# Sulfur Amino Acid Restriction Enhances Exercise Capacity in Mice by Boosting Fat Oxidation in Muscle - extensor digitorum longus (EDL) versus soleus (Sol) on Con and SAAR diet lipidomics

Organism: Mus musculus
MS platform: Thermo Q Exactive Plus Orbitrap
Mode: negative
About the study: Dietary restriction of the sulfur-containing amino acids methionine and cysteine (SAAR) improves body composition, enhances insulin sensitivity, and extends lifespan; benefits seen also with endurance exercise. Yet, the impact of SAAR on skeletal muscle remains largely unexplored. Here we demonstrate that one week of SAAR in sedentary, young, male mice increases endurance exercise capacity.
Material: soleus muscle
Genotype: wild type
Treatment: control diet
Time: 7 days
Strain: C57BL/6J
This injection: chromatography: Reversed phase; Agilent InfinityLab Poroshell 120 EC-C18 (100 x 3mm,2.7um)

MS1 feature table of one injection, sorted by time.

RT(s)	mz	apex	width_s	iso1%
654	466.212	2.6e5	4	-
654	440.118	1.7e5	8	-
654	431.194	1.7e5	11	-
654	639.520	1.5e5	29	-
655	685.396	8.6e5	15	-
655	430.113	6.8e5	11	-
655	726.261	4.4e5	24	-
655	221.852	4.4e5	11	-
655	991.579	4.0e5	10	-
655	442.152	4.0e5	10	-
655	965.760	3.9e5	11	-
655	429.112	3.6e5	11	-
655	636.338	3.3e5	7	-
655	893.680	3.0e5	11	-
655	315.254	1.5e5	11	-
656	353.210	4.8e5	11	-
656	219.855	4.6e5	10	-
656	435.115	3.5e5	11	-
656	351.221	3.3e5	10	-
656	751.576	3.1e5	17	-
656	993.592	2.8e5	10	-
656	454.333	2.3e5	10	-
658	697.461	6.4e5	12	35
658	981.549	4.1e5	8	-
658	223.886	3.8e5	11	-
658	313.192	3.1e5	15	-
658	573.489	2.8e5	12	-
658	422.065	2.4e5	7	-
658	254.584	2.1e5	12	-
658	223.850	1.7e5	10	-
659	451.416	8.5e5	14	34
659	849.570	5.6e5	10	-
659	477.250	4.1e5	198	-
659	983.555	2.4e5	8	-
659	302.221	1.6e5	33	-
659	779.465	1.6e5	12	-
659	313.239	1.5e5	10	-
659	834.586	1.5e5	14	-
659	525.452	1.4e5	8	-
659	463.379	1.4e5	7	-
661	732.294	6.1e5	45	34
661	355.285	4.5e5	11	-
661	539.468	3.2e5	13	43
661	399.252	2.4e5	24	-
661	309.280	2.0e5	32	-
661	813.598	2.0e5	8	53
661	667.552	1.6e5	24	-
662	859.588	1.2e6	8	68
662	880.571	8.7e5	13	58
662	293.248	2.3e5	10	-
662	569.479	1.9e5	11	-
662	940.593	1.8e5	13	45
663	874.581	3.6e5	28	69
663	897.477	2.2e5	11	59
663	567.499	1.9e5	13	49
663	379.283	1.7e5	11	-
663	736.457	1.4e5	8	-
665	255.367	6.7e5	6	-
665	435.384	4.9e5	13	-
665	878.556	2.9e5	20	77
665	832.570	2.4e5	15	45
665	579.500	2.4e5	21	47
665	219.846	2.1e5	60	-
665	459.327	1.7e5	10	-
665	856.572	1.4e5	11	-
665	791.488	1.4e5	13	-
665	259.816	1.4e5	56	-
665	774.529	1.4e5	6	-
666	898.576	4.5e5	26	-
666	467.447	4.3e5	13	26
666	551.338	3.3e5	14	37
666	541.501	3.0e5	6	-
666	549.489	1.7e5	14	-
666	854.448	1.7e5	8	-
666	493.426	1.5e5	10	-
666	554.487	1.4e5	18	-
666	473.363	1.4e5	13	-
668	626.272	1.1e6	10	23
668	537.489	8.5e5	10	38
668	449.254	6.7e5	11	29
668	457.369	5.6e5	10	29
668	872.566	5.0e5	10	49
668	493.345	4.5e5	8	42
668	255.822	4.4e5	59	-
668	485.231	3.9e5	8	32
668	257.819	3.7e5	59	-
668	395.353	3.5e5	11	-
668	830.555	2.9e5	11	-
668	791.451	2.7e5	10	55
668	924.597	2.6e5	21	-
668	215.093	2.0e5	15	-
668	735.313	2.0e5	50	-
668	600.485	1.8e5	10	-
668	743.488	1.7e5	11	-
668	626.501	1.5e5	13	-
668	579.536	1.5e5	10	-
669	345.282	7.8e5	11	21
669	347.258	3.3e5	7	-
669	827.428	2.8e5	8	52
669	377.236	2.6e5	8	-
669	527.258	2.5e5	11	-
669	327.290	2.4e5	10	-
669	510.229	2.2e5	10	26
669	321.280	2.1e5	21	-
669	609.510	2.1e5	36	-
669	285.273	2.0e5	7	-
669	399.215	1.8e5	10	-
669	379.225	1.7e5	10	-
669	610.511	1.7e5	10	-
669	961.892	1.7e5	10	70
669	709.562	1.7e5	6	-
669	457.129	1.6e5	8	-
669	453.130	1.6e5	8	-
669	818.498	1.5e5	17	-
669	447.369	1.5e5	10	-
669	586.469	1.4e5	11	-
670	466.369	1.2e6	10	35
670	981.860	1.1e6	11	78
670	445.255	8.1e5	11	25
670	794.498	7.5e5	15	48
670	667.490	7.4e5	8	39
670	446.084	4.3e5	8	-
670	566.520	3.9e5	8	-
670	385.186	3.9e5	10	-
670	339.208	2.8e5	10	-
670	511.274	2.8e5	8	-
670	459.129	2.4e5	8	-
670	366.226	2.3e5	11	-
670	529.365	2.2e5	6	-
670	749.493	2.1e5	7	-
670	502.346	2.0e5	7	-
670	599.505	1.9e5	10	-
670	779.592	1.7e5	58	76
670	554.386	1.7e5	10	-
670	456.129	1.7e5	7	-
670	345.262	1.6e5	7	-
670	651.557	1.5e5	29	-
672	838.525	5.3e5	29	50
672	617.381	2.3e5	7	-
672	779.507	2.0e5	15	-
672	421.211	1.9e5	10	-
672	221.843	1.4e5	56	-
672	341.204	1.4e5	10	-
673	355.265	8.8e5	10	29
673	638.441	3.8e5	11	40
673	615.443	2.2e5	10	58
673	351.186	1.9e5	8	-
673	922.581	1.8e5	18	56
673	344.285	1.7e5	11	-
673	527.395	1.7e5	10	-
675	551.504	4.4e5	10	36
675	436.299	1.5e5	8	-
675	249.150	1.4e5	58	-
676	463.416	4.0e5	22	41
676	818.535	2.3e5	15	56
676	573.487	1.6e5	8	-
677	418.297	4.0e5	10	22
677	310.275	2.9e5	8	-
677	605.406	2.8e5	10	39
677	656.425	2.5e5	20	-
679	468.089	4.7e5	10	22
679	983.566	2.3e5	14	57
679	776.488	2.2e5	20	54
679	201.802	1.9e5	58	-
679	223.029	1.8e5	14	-
679	558.438	1.4e5	10	-
680	501.408	5.4e5	10	35
680	547.435	1.7e5	13	-
682	822.529	6.0e5	32	52
682	528.427	3.5e5	11	34
682	413.268	1.6e5	8	-
683	865.503	1.1e6	11	56
683	820.514	5.6e5	15	51
683	769.503	5.1e5	11	53
683	598.469	2.3e5	15	-
683	851.586	1.6e5	35	-
684	817.503	1.0e6	10	49
684	535.473	8.2e5	17	36
684	323.296	7.4e5	13	20
684	389.270	4.3e5	13	26
684	841.504	2.4e5	11	55
684	831.558	1.9e5	28	-
684	425.364	1.5e5	13	-
684	793.504	1.5e5	13	-
684	427.322	1.4e5	11	-
684	772.514	1.4e5	27	-
686	626.272	8.5e5	10	23
686	269.112	2.4e5	13	-
686	481.463	2.3e5	13	43
686	463.012	1.9e5	53	-
686	509.421	1.5e5	15	-
687	355.286	8.5e5	21	23
687	655.422	5.9e5	21	-
687	327.207	1.4e5	10	-
689	539.505	5.8e5	8	36
689	969.861	4.5e5	10	78
689	908.603	4.0e5	10	52
689	433.255	3.4e5	10	28
689	312.299	2.5e5	30	-
689	561.488	2.4e5	8	46
689	975.546	1.5e5	8	59
689	430.090	1.4e5	7	-
690	709.011	2.1e5	116	-
690	607.422	1.9e5	13	40
690	465.009	1.5e5	52	-
690	782.498	1.5e5	20	50
691	466.073	4.5e5	10	28
693	403.264	1.7e5	11	34
693	957.592	1.6e5	21	-
694	509.458	4.6e5	11	28
694	931.595	1.9e5	11	68
694	343.264	1.8e5	27	27
694	841.629	1.7e5	45	-
694	802.504	1.4e5	24	-
696	593.515	2.7e5	23	-
696	319.264	2.3e5	70	28
696	762.511	1.6e5	13	57
697	479.447	1.1e6	10	33
697	778.504	5.7e5	16	49
697	745.504	2.1e5	14	50
697	471.333	1.5e5	11	-
698	409.369	3.4e5	11	23
698	339.302	1.8e5	8	-
698	579.133	1.4e5	10	-
698	406.278	1.4e5	10	-
700	623.527	3.4e5	18	46
700	411.385	2.2e5	10	-
701	806.534	8.2e5	10	50
701	565.521	3.5e5	11	42
701	523.401	2.9e5	11	36
701	813.598	1.4e5	44	-
703	859.588	1.1e6	45	63
703	734.311	6.1e5	10	30
703	337.312	4.0e5	14	27
703	872.567	1.6e5	11	58
703	843.520	1.5e5	11	54
704	876.598	9.6e5	18	52
704	595.531	3.3e5	13	43
704	357.280	2.7e5	17	29
704	693.473	1.5e5	10	-
705	760.494	1.6e5	11	49
707	780.516	1.4e5	28	48
710	654.303	1.2e6	10	32
710	867.519	2.2e5	11	73
711	915.548	6.9e5	11	62
711	896.567	5.3e5	11	54
711	918.522	2.6e5	10	57
711	891.505	1.5e5	10	69
713	518.244	6.6e5	10	33
713	474.286	2.8e5	21	-
713	537.251	2.3e5	10	50
713	911.504	1.7e5	6	79
713	385.157	1.6e5	8	-
714	385.169	4.7e5	11	30
714	439.215	4.0e5	8	30
714	454.939	2.2e5	6	-
714	840.519	1.5e5	11	-
715	908.603	2.7e5	17	-
715	417.321	2.5e5	11	-
715	795.518	2.2e5	10	-
715	798.530	2.2e5	8	50
715	384.320	1.7e5	10	-
717	463.379	5.5e5	10	29
717	719.487	4.0e5	8	41
717	774.529	3.4e5	8	41
717	439.379	1.6e5	8	-
718	734.310	7.9e5	7	28
718	513.343	7.2e5	10	-
718	750.306	3.6e5	6	-
718	833.518	3.4e5	12	-
718	575.505	2.0e5	21	-
718	397.369	1.8e5	25	-
718	719.618	1.7e5	11	-
719	221.889	1.3e6	14	-
719	402.301	1.1e6	11	38
719	739.519	1.0e6	7	63
719	958.561	4.3e5	7	-
719	881.518	3.8e5	11	-
719	269.212	3.8e5	134	-
719	263.950	2.9e5	14	-
719	221.852	2.8e5	14	-
721	473.282	1.3e6	21	-
721	896.774	8.6e5	12	-
721	685.395	7.7e5	14	65
721	463.146	5.3e5	14	-
721	467.104	5.2e5	8	-
721	468.186	5.1e5	14	-
721	379.252	4.2e5	18	-
721	813.539	2.7e5	10	-
721	659.452	1.9e5	14	-
722	482.364	1.3e6	8	38
722	493.463	1.1e6	10	29
722	219.892	9.9e5	14	-
722	416.317	9.8e5	12	-
722	814.502	9.2e5	8	51
722	828.519	8.9e5	8	49
722	977.773	8.5e5	12	-
722	282.808	8.2e5	10	-
722	397.332	8.0e5	6	-
722	581.514	6.8e5	8	-
722	931.593	6.0e5	8	72
722	523.473	5.3e5	12	-
722	349.273	5.0e5	11	-
722	397.227	4.2e5	10	-
722	609.546	3.1e5	12	-
722	455.353	2.7e5	12	-
722	692.401	2.3e5	12	-
722	835.527	1.7e5	15	-
724	613.540	9.3e5	7	-
724	220.147	9.1e5	14	-
724	279.163	9.1e5	11	-
724	753.523	8.8e5	12	-
724	388.272	8.8e5	8	-
724	283.722	8.6e5	10	-
724	321.210	7.8e5	7	-
724	250.054	7.4e5	8	-
724	739.406	5.8e5	8	34
724	747.651	5.7e5	10	-
724	457.144	5.6e5	12	-
724	284.026	5.5e5	11	-
724	595.530	5.4e5	14	-
724	451.252	5.3e5	6	-
724	299.260	2.6e5	17	-
724	605.492	2.4e5	12	-
724	539.504	2.4e5	19	-
724	967.881	1.9e5	15	-
724	411.384	1.9e5	10	-
725	383.190	1.4e6	12	37
725	313.217	1.4e6	10	-
725	895.771	1.3e6	12	-
725	512.245	1.0e6	10	23
725	857.518	1.0e6	8	26
725	458.145	8.7e5	14	-
725	567.971	8.2e5	10	-
725	383.317	8.1e5	19	-
725	353.200	7.9e5	11	-
725	567.112	6.8e5	8	-
725	523.400	6.5e5	7	-
725	395.244	6.3e5	12	-
725	381.242	6.0e5	14	-
725	242.176	6.0e5	10	-
725	653.535	5.8e5	7	-
725	997.763	5.5e5	11	-
725	621.547	5.3e5	10	-
725	337.205	5.1e5	10	-
725	341.109	5.1e5	18	-
725	283.718	4.3e5	14	-
726	461.145	1.3e6	14	-
726	459.143	9.6e5	14	-
726	287.994	9.2e5	215	-
726	455.146	9.2e5	12	-
726	565.520	6.5e5	12	-
726	460.145	6.2e5	14	-
726	509.494	6.0e5	11	18
726	579.535	5.9e5	6	-
726	762.635	5.9e5	11	-
726	563.504	5.8e5	10	46
726	717.298	5.3e5	7	-
726	236.105	4.6e5	32	-
726	245.103	3.6e5	15	-
728	477.431	8.1e5	8	-
728	423.384	4.9e5	17	-
728	442.111	4.1e5	14	-
728	978.778	3.7e5	14	-
728	505.463	3.3e5	25	-
728	457.369	3.1e5	12	-
728	470.183	3.1e5	14	-
729	447.105	1.2e6	15	-
729	965.760	3.3e5	10	-
729	754.527	3.1e5	12	-
729	525.250	2.8e5	126	-
729	223.886	2.5e5	14	-
729	219.855	2.3e5	14	-
731	273.135	1.1e6	11	-
731	269.249	5.0e5	63	-
731	341.223	4.7e5	7	-
731	301.217	3.8e5	52	-
731	368.241	2.4e5	8	-
731	257.140	2.1e5	4	-
732	671.587	1.1e6	11	56
732	655.421	5.1e5	21	45
732	919.881	3.5e5	7	84
732	381.229	2.6e5	10	-
732	423.224	2.4e5	8	-
732	463.346	2.2e5	7	-
732	560.447	2.1e5	7	-
732	621.372	2.1e5	7	-
732	651.558	1.7e5	20	-
732	499.363	1.4e5	10	-
733	698.606	1.1e6	11	61
733	451.343	7.2e5	8	32
733	816.519	6.7e5	10	47
733	734.310	5.9e5	11	31
733	924.597	5.8e5	10	51
733	859.535	4.6e5	11	-
733	615.443	3.2e5	10	44
733	593.552	3.2e5	7	39
733	582.416	2.9e5	6	55
733	733.550	2.9e5	6	38
733	907.535	2.8e5	8	-
